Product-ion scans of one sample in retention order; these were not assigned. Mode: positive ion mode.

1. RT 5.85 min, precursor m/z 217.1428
128.9858 = 42
135.1120 = 33
153.0933 = 81
174.9673 = 45
177.9812 = 52
185.0947 = 26
197.0125 = 53
199.1344 = 99
200.1365 = 46
215.0593 = 53
217.1444 = 100

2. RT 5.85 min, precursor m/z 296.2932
111.0841 = 42
151.1093 = 42
158.0969 = 41
160.1303 = 45
161.1342 = 43
193.0438 = 43
193.9961 = 32
203.1917 = 50
227.7891 = 49
230.9931 = 40
235.0885 = 34
237.2201 = 49
252.1392 = 46
257.2526 = 34
266.2786 = 36
278.2863 = 52
279.2898 = 31
281.2188 = 33
293.1301 = 40
294.2453 = 29
296.2937 = 100

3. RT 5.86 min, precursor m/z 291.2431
95.0870 = 14
98.0971 = 27
105.0723 = 26
108.9154 = 16
119.0933 = 15
125.1185 = 23
133.1022 = 16
141.1035 = 24
142.1266 = 28
142.9772 = 28
147.0923 = 18
153.0899 = 21
158.1143 = 17
160.1360 = 68
165.0607 = 22
167.1177 = 20
175.1514 = 49
179.0739 = 30
192.1763 = 21
207.1481 = 15
219.1026 = 30
230.9596 = 30
231.2105 = 74
232.2150 = 24
235.1828 = 23
248.2337 = 17
250.2527 = 18
273.1935 = 44
273.2428 = 6
274.2207 = 8
276.2017 = 20
288.2741 = 11
289.1245 = 27
289.2109 = 23
291.2422 = 100

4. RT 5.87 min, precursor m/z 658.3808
133.1022 = 26
135.0055 = 26
177.1668 = 26
187.1090 = 30
201.1541 = 32
203.1433 = 26
227.2003 = 59
245.1348 = 33
261.0552 = 33
269.1657 = 24
291.1913 = 24
293.2013 = 49
315.2398 = 31
321.1541 = 48
325.2867 = 32
326.9615 = 28
331.2904 = 29
352.2297 = 26
388.9165 = 25
398.2778 = 30
428.3797 = 27
457.2047 = 34
471.2852 = 32
546.2040 = 26
599.1399 = 26
602.3300 = 28
611.2917 = 29
619.3335 = 26
626.8497 = 28
642.3889 = 38
655.4080 = 31
655.8890 = 35
656.0628 = 35
656.4122 = 31
658.3814 = 100

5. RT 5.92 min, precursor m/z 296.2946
91.0593 = 11
125.1008 = 21
127.1099 = 12
134.9270 = 13
160.1278 = 14
161.1418 = 11
165.0609 = 11
186.0789 = 25
212.9777 = 12
217.1893 = 13
233.2156 = 13
245.0884 = 16
248.8759 = 25
257.2426 = 13
258.1920 = 12
275.2470 = 13
277.1819 = 13
294.2126 = 20
294.2625 = 10
296.2923 = 100

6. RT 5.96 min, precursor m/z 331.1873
105.0337 = 30
128.9136 = 47
135.0034 = 22
135.1214 = 22
146.9599 = 28
147.1167 = 24
149.0590 = 27
201.1432 = 30
233.0973 = 30
237.1498 = 31
239.9994 = 18
241.0890 = 22
241.1168 = 25
249.1965 = 17
272.2114 = 23
289.1475 = 41
289.3299 = 8
289.7905 = 5
290.0311 = 31
291.0250 = 12
293.1985 = 13
293.7679 = 3
301.2027 = 25
313.1486 = 23
313.1732 = 24
313.2049 = 17
328.2084 = 22
329.1682 = 50
331.1876 = 100

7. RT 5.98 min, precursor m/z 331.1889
118.9264 = 30
159.1197 = 23
185.0976 = 34
187.0087 = 30
223.1515 = 29
231.9866 = 33
233.0882 = 23
237.2327 = 32
239.2447 = 24
239.2724 = 13
242.0324 = 34
249.0991 = 31
257.1317 = 26
269.2969 = 14
272.9343 = 13
273.0066 = 26
285.2988 = 30
289.1651 = 26
292.8613 = 13
311.1936 = 23
313.1346 = 29
329.4102 = 12
331.1888 = 100

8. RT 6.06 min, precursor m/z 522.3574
109.1046 = 32
110.9562 = 25
124.9996 = 36
137.0994 = 30
137.1297 = 32
161.1014 = 36
184.0739 = 100
227.1317 = 31
245.1133 = 29
261.9244 = 31
269.2444 = 33
291.2081 = 26
309.0938 = 26
309.1778 = 26
326.7567 = 26
339.2991 = 38
352.1180 = 26
355.1665 = 27
371.3370 = 28
377.1428 = 29
387.1528 = 29
405.0788 = 32
419.7207 = 34
422.2565 = 28
441.1734 = 31
444.9268 = 34
461.1286 = 26
461.1884 = 27
467.3074 = 31
480.9706 = 32
500.9973 = 37
507.2996 = 34
519.3632 = 32
519.9464 = 28
520.8362 = 34
522.3534 = 89

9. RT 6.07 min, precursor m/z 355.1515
101.0421 = 5
111.0698 = 5
115.1544 = 5
133.0955 = 5
142.1221 = 5
142.9370 = 6
163.1057 = 4
169.1954 = 5
187.1392 = 4
203.1096 = 4
267.0155 = 5
267.1651 = 4
269.2641 = 5
291.1844 = 5
293.2201 = 6
294.1635 = 5
295.2124 = 6
296.2959 = 6
298.0298 = 6
313.1783 = 9
314.1922 = 7
314.2941 = 6
316.1986 = 6
319.1961 = 5
321.3223 = 7
331.1808 = 7
331.2113 = 6
331.3127 = 6
338.3409 = 10
339.2878 = 5
339.3521 = 5
353.2024 = 11
353.2915 = 5
353.3163 = 7
353.3510 = 4
355.1537 = 100

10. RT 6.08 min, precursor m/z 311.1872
131.0053 = 85
142.9965 = 100
147.9821 = 87
153.0556 = 73
165.0917 = 56
211.1664 = 65
213.0475 = 85
229.1910 = 54
230.1743 = 75
243.1233 = 73
245.1882 = 87
291.2014 = 75
292.2892 = 52
309.2130 = 79

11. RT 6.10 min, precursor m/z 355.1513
75.8959 = 7
111.0779 = 6
123.1210 = 7
139.9595 = 8
141.0092 = 9
148.9886 = 4
149.9764 = 3
159.0845 = 6
159.9693 = 7
171.0983 = 8
196.1031 = 6
216.1202 = 6
217.1484 = 10
217.1747 = 10
225.0223 = 5
225.1417 = 7
226.1223 = 9
227.9274 = 5
231.0478 = 9
251.1985 = 8
253.0946 = 9
272.1588 = 6
279.2231 = 6
293.2207 = 9
296.2971 = 5
307.1413 = 8
313.1788 = 5
314.1953 = 6
321.3117 = 9
337.1414 = 5
337.2620 = 8
338.3377 = 15
346.7870 = 7
353.2638 = 5
353.3034 = 6
355.1521 = 100

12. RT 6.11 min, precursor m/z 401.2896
109.0693 = 18
109.1047 = 20
153.0975 = 17
161.0055 = 14
209.1498 = 15
215.0536 = 14
243.9651 = 14
273.2038 = 24
283.2628 = 18
284.2676 = 9
291.0623 = 8
293.2086 = 15
295.7153 = 15
296.2942 = 39
296.3248 = 21
297.3056 = 12
298.3048 = 14
316.6554 = 12
329.1826 = 18
337.1304 = 17
339.3301 = 6
344.1459 = 11
344.1866 = 15
355.1497 = 9
365.2114 = 18
367.2223 = 14
381.2937 = 14
393.8742 = 9
397.8417 = 11
399.2243 = 14
399.2744 = 20
399.3032 = 13
399.3588 = 25
401.2877 = 100

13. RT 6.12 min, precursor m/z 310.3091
125.1342 = 5
136.0808 = 13
137.1391 = 28
159.0092 = 30
161.0888 = 4
167.1257 = 24
185.0244 = 23
192.8006 = 3
215.1353 = 20
217.8792 = 30
247.0365 = 27
267.0611 = 20
272.8848 = 15
273.1676 = 17
280.2920 = 13
289.1166 = 28
291.1947 = 19
292.2994 = 19
293.1984 = 23
310.3097 = 100

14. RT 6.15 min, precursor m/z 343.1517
105.0367 = 55
105.0684 = 6
119.0892 = 28
123.0415 = 25
161.1267 = 24
162.8847 = 13
162.9558 = 26
163.0371 = 13
163.0769 = 100
163.2099 = 26
163.9634 = 10
164.0806 = 12
205.1967 = 23
232.0471 = 21
261.1875 = 12
276.1426 = 25
279.1902 = 24
300.1649 = 20
301.1642 = 21
307.2424 = 20
307.2668 = 27
314.3206 = 10
314.9118 = 12
315.9475 = 8
316.1704 = 5
317.2435 = 18
321.1832 = 25
327.2059 = 30
328.2913 = 30
341.2097 = 7
341.3127 = 15
341.3547 = 44

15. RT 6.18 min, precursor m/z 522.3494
123.0813 = 23
184.0759 = 20
184.9378 = 22
192.8946 = 20
196.1114 = 16
213.1579 = 15
216.2226 = 16
227.1049 = 21
237.1682 = 17
246.9270 = 22
258.1122 = 19
283.1279 = 15
287.9402 = 15
292.7147 = 19
294.1909 = 19
315.2086 = 16
357.1477 = 15
361.2628 = 19
367.2032 = 16
372.1584 = 21
388.2032 = 21
400.8882 = 15
406.6628 = 29
424.3573 = 15
426.0440 = 26
461.2827 = 14
474.7932 = 17
487.3908 = 24
488.3051 = 15
490.3170 = 19
498.4812 = 19
501.3691 = 19
512.8239 = 19
519.3271 = 20
520.3303 = 16
522.3539 = 100

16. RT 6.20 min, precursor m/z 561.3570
133.0864 = 80
182.0049 = 63
203.7994 = 60
207.1399 = 64
213.1027 = 49
221.1314 = 55
227.1289 = 64
228.1348 = 75
231.1113 = 83
246.9364 = 77
298.2498 = 52
300.2604 = 56
314.2765 = 59
319.1570 = 49
333.1419 = 65
345.2077 = 80
358.1376 = 56
377.1779 = 55
381.2393 = 59
386.1669 = 79
401.3067 = 51
401.9170 = 53
419.2849 = 63
443.2370 = 59
459.8733 = 63
487.2722 = 53
503.1399 = 69
507.3672 = 56
525.3724 = 52
531.3033 = 61
535.9973 = 61
543.3900 = 53
553.8970 = 85
558.3604 = 99
559.3269 = 56
561.3511 = 100

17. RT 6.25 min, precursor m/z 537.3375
85.9947 = 28
187.1063 = 25
193.1155 = 25
203.1150 = 25
203.1802 = 22
221.0334 = 25
222.0851 = 22
222.1384 = 36
227.0956 = 28
228.2066 = 24
229.1425 = 29
267.1095 = 28
267.1518 = 21
279.8253 = 38
291.1569 = 29
331.3412 = 26
345.1171 = 25
349.1941 = 35
368.6609 = 29
369.0240 = 35
377.9081 = 22
385.7206 = 25
417.2369 = 22
439.2731 = 31
451.7826 = 24
488.1505 = 33
492.0982 = 25
500.9140 = 27
511.0265 = 22
521.3156 = 27
533.4653 = 23
534.3477 = 28
534.3829 = 35
535.2318 = 23
535.3673 = 25
537.3369 = 100

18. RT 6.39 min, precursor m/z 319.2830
123.1121 = 8
133.0886 = 35
151.0981 = 55
159.1221 = 37
167.1385 = 21
188.1342 = 28
210.1987 = 22
211.0912 = 26
231.0023 = 23
232.1835 = 33
252.8397 = 3
257.1378 = 20
303.2507 = 41
312.0295 = 8
317.1158 = 34
317.1548 = 27
317.2073 = 100
317.2399 = 26

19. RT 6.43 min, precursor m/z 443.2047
104.9887 = 9
109.0983 = 7
124.9894 = 9
133.0908 = 8
136.1177 = 9
185.8073 = 7
195.1238 = 9
195.1619 = 9
201.0497 = 9
207.9280 = 9
227.1976 = 7
243.0610 = 7
283.2615 = 8
285.1806 = 7
319.2241 = 7
331.1747 = 10
339.2563 = 8
351.2966 = 7
356.3766 = 7
358.2237 = 7
363.3087 = 45
364.3145 = 8
373.8029 = 9
395.7084 = 7
397.2021 = 7
399.0965 = 9
402.9424 = 9
408.8967 = 7
419.1742 = 11
419.7122 = 7
423.3570 = 9
426.3474 = 8
440.2581 = 7
440.5338 = 10
441.2483 = 8
443.2048 = 100

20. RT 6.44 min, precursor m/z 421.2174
127.8491 = 10
136.9898 = 11
149.0272 = 18
179.0393 = 14
199.1664 = 16
227.1826 = 12
229.9506 = 9
235.1707 = 13
251.0058 = 5
256.0887 = 16
257.9136 = 22
269.3030 = 5
272.1321 = 21
277.8878 = 21
279.0170 = 15
305.2464 = 2
341.2662 = 100
342.2631 = 42
342.3019 = 7
343.2636 = 14
345.7015 = 5
346.2642 = 9
349.9178 = 15
353.0146 = 15
359.2905 = 21
362.3298 = 17
367.2293 = 18
377.1039 = 19
397.2618 = 8
405.0665 = 10
406.2810 = 18
418.3841 = 12
419.1294 = 12
419.2333 = 17
419.2696 = 16

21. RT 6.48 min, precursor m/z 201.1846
93.0700 = 17
93.8742 = 19
109.0984 = 12
144.9929 = 18
145.1172 = 18
151.0580 = 17
158.9590 = 7
165.1633 = 18
169.0763 = 18
170.1072 = 21
194.1931 = 18
196.9065 = 23
199.1188 = 15
201.1854 = 100

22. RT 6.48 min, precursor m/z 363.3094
133.0886 = 89
141.0895 = 61
177.1247 = 53
195.1260 = 100
196.1253 = 68
224.1216 = 69
225.1267 = 74
231.0507 = 60
237.1466 = 50
243.1016 = 60
247.1678 = 90
249.1492 = 79
255.1758 = 55
257.2464 = 58
264.2552 = 71
301.1391 = 60
302.1581 = 94
304.2600 = 65
312.1631 = 60
317.1832 = 35
323.2516 = 69
332.2479 = 45
347.2541 = 52
361.2249 = 69
361.3498 = 58
363.3129 = 53

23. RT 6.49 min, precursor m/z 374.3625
98.0972 = 7
113.8808 = 14
124.0768 = 20
136.9224 = 21
147.1143 = 21
148.1056 = 20
149.0541 = 17
191.0278 = 17
191.1764 = 8
216.8434 = 12
246.1364 = 30
267.2594 = 17
283.2654 = 24
284.2709 = 15
285.0298 = 21
311.2881 = 21
320.2957 = 23
324.2865 = 17
327.2715 = 17
329.9628 = 14
333.1425 = 16
334.1296 = 12
336.2721 = 19
338.3922 = 12
351.1533 = 19
352.1555 = 19
354.2800 = 19
355.1233 = 18
355.2883 = 18
357.2379 = 15
368.2029 = 23
372.1007 = 8
372.1660 = 13
372.2761 = 34
372.3502 = 16
374.3600 = 100

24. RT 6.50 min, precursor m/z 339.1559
100.9921 = 17
117.0780 = 9
125.0897 = 24
129.0672 = 24
142.9346 = 24
151.0825 = 25
157.1077 = 18
169.0919 = 24
170.9915 = 21
180.0876 = 15
182.8920 = 20
193.1462 = 21
223.0414 = 26
244.2604 = 25
257.1028 = 17
277.2184 = 15
281.8902 = 7
282.8534 = 15
291.6873 = 25
295.1645 = 23
295.2201 = 20
295.9822 = 11
299.1647 = 19
301.1359 = 44
303.0983 = 24
310.3128 = 24
324.3259 = 19
324.8279 = 9
336.3889 = 33
337.1669 = 14
337.1998 = 17
337.3240 = 22
339.1539 = 100

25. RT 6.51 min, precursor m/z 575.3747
133.0840 = 22
146.0902 = 29
167.1077 = 21
173.1400 = 26
176.1382 = 30
187.8586 = 24
220.7586 = 29
237.1528 = 25
263.1208 = 19
263.8315 = 18
278.2101 = 27
293.1302 = 21
295.2055 = 18
296.1706 = 18
301.1393 = 91
303.2057 = 19
307.1592 = 19
311.2039 = 20
320.1711 = 20
323.0298 = 18
347.2281 = 18
360.8582 = 25
361.7396 = 31
369.1659 = 26
371.2413 = 50
375.1976 = 18
383.2859 = 18
405.2713 = 27
454.2697 = 19
460.3129 = 18
537.0481 = 28
556.4103 = 20
573.3169 = 24
573.3550 = 41
573.4049 = 43
575.3752 = 100

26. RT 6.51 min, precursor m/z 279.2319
77.0166 = 7
91.0594 = 6
95.0871 = 6
107.0914 = 7
117.0758 = 7
119.0826 = 7
120.1317 = 9
121.0299 = 2
131.0828 = 5
133.1019 = 7
135.0787 = 8
145.0984 = 4
148.9448 = 5
149.0239 = 100
149.0968 = 17
150.0286 = 7
151.1118 = 8
153.0926 = 6
163.1032 = 5
163.8283 = 6
164.9664 = 6
173.1321 = 6
180.1864 = 6
197.1495 = 5
203.1833 = 7
211.0738 = 4
219.2090 = 7
225.0402 = 6
236.1307 = 5
237.1375 = 6
243.2133 = 6
251.2363 = 5
261.2214 = 7
262.2596 = 5
263.2306 = 5
279.2286 = 17

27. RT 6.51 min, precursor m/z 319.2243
198.0503 = 22
211.1461 = 10
213.1317 = 22
223.1543 = 9
245.0666 = 18
259.1395 = 19
269.1008 = 20
278.0441 = 21
279.0339 = 17
288.1023 = 23
297.0618 = 21
301.2094 = 22
301.2336 = 11
301.2785 = 11
303.2403 = 32
314.9789 = 15
317.0840 = 29
317.1513 = 25
317.1903 = 18
317.2151 = 26
319.2249 = 100

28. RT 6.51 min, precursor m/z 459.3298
131.0099 = 43
136.0367 = 42
140.9076 = 38
177.1141 = 15
203.0755 = 27
213.1259 = 18
243.1481 = 32
249.7622 = 15
253.1741 = 25
273.1873 = 29
275.2372 = 23
300.1086 = 29
325.2585 = 24
327.2319 = 21
334.1479 = 14
340.8715 = 14
342.2398 = 23
351.1479 = 16
359.1702 = 26
362.1560 = 19
373.1342 = 21
378.1601 = 27
383.1613 = 19
400.3583 = 30
403.1427 = 18
419.1625 = 17
419.3336 = 24
420.7122 = 32
421.3207 = 18
423.3002 = 16
427.2278 = 21
444.3394 = 33
448.7299 = 28
457.2808 = 61
457.3586 = 16
459.3289 = 100

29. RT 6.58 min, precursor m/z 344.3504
93.0719 = 12
97.9671 = 11
121.0934 = 13
130.0866 = 14
137.1274 = 13
163.0853 = 15
163.1082 = 9
165.8520 = 10
169.2135 = 12
222.0260 = 8
223.1008 = 9
226.2658 = 9
232.2108 = 10
234.2197 = 12
243.2381 = 14
256.0412 = 5
265.1294 = 12
268.3113 = 11
282.3080 = 8
283.2622 = 9
301.1127 = 10
301.1541 = 6
302.1461 = 8
302.9700 = 17
303.1814 = 10
304.2079 = 13
307.2619 = 10
317.8782 = 9
326.3374 = 27
327.1903 = 13
327.3515 = 32
328.3608 = 10
328.7493 = 10
342.2728 = 7
342.3539 = 9
344.3474 = 100

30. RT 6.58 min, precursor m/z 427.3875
109.1088 = 11
121.1021 = 8
131.0804 = 9
133.0542 = 7
142.9132 = 7
154.8161 = 9
173.1085 = 7
194.8370 = 6
219.0351 = 9
231.1384 = 8
238.1806 = 10
246.1863 = 7
247.0646 = 8
250.7727 = 9
254.1531 = 7
257.2048 = 6
269.2183 = 6
275.0060 = 7
279.9521 = 7
306.6879 = 10
309.2766 = 15
310.2777 = 7
311.1301 = 11
311.3092 = 8
319.8683 = 8
324.3243 = 100
325.3228 = 18
326.3145 = 6
365.3215 = 7
367.2679 = 6
385.1544 = 6
389.3017 = 9
393.2630 = 8
407.2809 = 7
425.2822 = 8
425.3416 = 8

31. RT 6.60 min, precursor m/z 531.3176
120.0815 = 24
121.0627 = 24
133.0869 = 69
165.0941 = 29
175.1174 = 34
177.1118 = 26
178.1165 = 25
195.1732 = 29
221.1365 = 23
251.1794 = 25
257.2484 = 27
265.2038 = 29
269.1791 = 26
283.1790 = 68
289.1063 = 25
301.2749 = 39
333.1771 = 27
340.1589 = 25
354.1862 = 28
362.2354 = 29
363.3119 = 27
375.2013 = 28
379.2909 = 23
394.1623 = 27
397.2899 = 24
413.2751 = 27
422.9397 = 27
448.0049 = 27
451.3696 = 100
451.4162 = 29
453.3579 = 23
497.3795 = 27
513.3356 = 25
528.3148 = 39
529.3386 = 64
529.4741 = 25

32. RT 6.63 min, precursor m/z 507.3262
112.0532 = 6
127.0471 = 6
136.1202 = 6
179.0687 = 5
185.1272 = 6
207.7876 = 7
209.0546 = 6
211.0622 = 6
212.1391 = 4
221.1579 = 6
223.1453 = 5
243.0549 = 5
243.1217 = 6
292.0509 = 6
298.0884 = 6
318.6592 = 6
326.0951 = 8
327.2138 = 6
341.2132 = 5
351.1887 = 6
359.1964 = 5
363.0730 = 6
421.2186 = 4
432.1822 = 5
439.8117 = 8
447.1039 = 5
449.7928 = 5
460.1718 = 5
485.1391 = 5
488.7270 = 5
489.3564 = 5
489.3916 = 7
500.2554 = 6
505.2666 = 5
505.3204 = 5
507.3285 = 100

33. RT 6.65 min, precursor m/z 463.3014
107.0831 = 3
170.9706 = 4
187.0656 = 3
199.0990 = 4
216.0937 = 4
217.1452 = 3
259.0368 = 4
301.8831 = 3
325.9333 = 4
339.1722 = 3
345.3614 = 4
364.9714 = 4
370.7313 = 3
375.0085 = 3
377.1997 = 4
379.2094 = 3
383.1656 = 4
383.2116 = 3
386.2917 = 5
403.2223 = 4
415.2273 = 3
417.3144 = 3
418.9300 = 5
424.1397 = 3
436.5331 = 4
439.3526 = 4
440.1664 = 4
443.6640 = 4
456.9158 = 3
461.2657 = 7
461.3171 = 4
461.7355 = 4
461.7911 = 4
463.3009 = 100

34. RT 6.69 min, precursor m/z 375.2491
125.0963 = 10
127.9617 = 7
140.0418 = 10
143.1059 = 9
178.1352 = 10
196.1280 = 4
230.1409 = 7
235.1281 = 7
239.0628 = 9
240.8817 = 6
257.9393 = 7
275.1742 = 9
275.1974 = 8
278.1435 = 8
284.7306 = 6
288.0919 = 9
290.1629 = 10
290.9262 = 11
300.1567 = 5
325.8328 = 8
328.7491 = 5
336.2318 = 8
341.2462 = 5
341.8347 = 9
357.2828 = 7
358.3143 = 11
359.3209 = 9
372.8188 = 7
373.3646 = 10
373.6877 = 4
375.2492 = 100

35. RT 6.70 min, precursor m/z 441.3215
102.0930 = 55
121.1021 = 44
136.0505 = 46
184.1266 = 63
200.9850 = 63
223.1334 = 49
228.1286 = 57
261.1423 = 49
277.1752 = 44
289.1841 = 52
291.2284 = 42
292.1529 = 60
300.2946 = 38
303.1951 = 68
308.2861 = 54
309.2710 = 49
315.1714 = 44
315.2719 = 62
321.2044 = 55
347.6768 = 71
350.1265 = 44
354.1711 = 57
357.1474 = 57
371.2296 = 37
385.1621 = 44
402.1799 = 48
402.2579 = 98
402.7524 = 100
409.1948 = 37
423.4309 = 44
438.3503 = 40
439.3103 = 57
439.3620 = 46
441.3178 = 44

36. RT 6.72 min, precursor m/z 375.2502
106.0886 = 17
129.0693 = 18
153.0308 = 18
171.0381 = 14
181.0179 = 16
199.1747 = 21
204.1316 = 16
214.2048 = 9
237.2382 = 5
252.1294 = 22
255.2390 = 18
314.1172 = 13
319.3911 = 6
331.2180 = 9
334.1546 = 20
372.3574 = 26
373.3538 = 16
375.2518 = 100

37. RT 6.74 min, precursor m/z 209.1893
97.0670 = 17
106.0641 = 24
109.0610 = 9
109.1034 = 19
123.1086 = 23
125.1008 = 13
125.9883 = 18
127.0785 = 22
128.9587 = 19
137.1344 = 25
167.1076 = 24
168.1021 = 23
174.7910 = 8
174.8173 = 7
174.8726 = 11
186.0354 = 14
191.1823 = 20
207.1656 = 18
209.1876 = 100

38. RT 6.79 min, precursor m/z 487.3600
124.9739 = 23
149.0565 = 29
155.9324 = 24
188.1041 = 29
199.0963 = 21
210.1120 = 37
241.1598 = 25
250.0515 = 20
271.1483 = 27
281.1188 = 20
285.2414 = 29
315.0883 = 18
315.1978 = 20
328.2009 = 23
343.6918 = 25
377.1428 = 24
403.8261 = 20
405.1469 = 20
409.2996 = 22
411.1537 = 29
425.6823 = 30
426.1711 = 21
427.2934 = 21
428.3843 = 19
431.3262 = 24
431.7769 = 27
435.0376 = 28
442.3321 = 26
443.3540 = 20
449.2654 = 18
450.1643 = 20
461.7784 = 25
467.8282 = 25
484.3811 = 19
485.3524 = 53
487.3571 = 100

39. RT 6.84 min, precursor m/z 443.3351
128.9722 = 15
135.0426 = 24
136.9293 = 14
143.0130 = 11
153.0900 = 23
198.8407 = 22
232.1257 = 22
247.7969 = 19
257.0834 = 14
266.3133 = 12
277.1386 = 11
303.1950 = 13
309.2792 = 14
310.2740 = 17
314.2444 = 11
318.1726 = 18
331.2109 = 15
333.1806 = 14
338.1649 = 21
351.7034 = 20
355.1568 = 13
370.3979 = 13
378.2062 = 19
381.1651 = 17
381.1923 = 11
385.2284 = 13
401.2345 = 18
404.3259 = 17
424.2462 = 19
437.0779 = 15
441.2526 = 21
441.2864 = 16
441.3217 = 13
441.4031 = 14
441.7544 = 28
443.3315 = 100

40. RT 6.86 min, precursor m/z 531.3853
119.0500 = 11
124.0811 = 12
133.0863 = 10
177.1114 = 11
188.1041 = 8
192.9193 = 11
199.1215 = 9
221.1384 = 14
265.1681 = 8
278.1302 = 10
280.1419 = 11
289.2281 = 9
290.0952 = 8
316.2267 = 10
339.9680 = 9
353.8866 = 9
355.2544 = 10
392.1931 = 8
395.2179 = 11
408.3337 = 11
445.3634 = 9
470.0346 = 10
485.1259 = 9
511.4003 = 8
512.4224 = 9
517.3538 = 7
527.9182 = 8
528.2913 = 11
528.3344 = 10
529.2542 = 8
529.3604 = 14
529.4420 = 9
531.3843 = 100

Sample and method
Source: Homo sapiens
Acquired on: maXis
Clinical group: healthy
Extract: ethanol-water (1:1)
Method: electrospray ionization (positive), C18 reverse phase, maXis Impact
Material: skin swab
Dataset: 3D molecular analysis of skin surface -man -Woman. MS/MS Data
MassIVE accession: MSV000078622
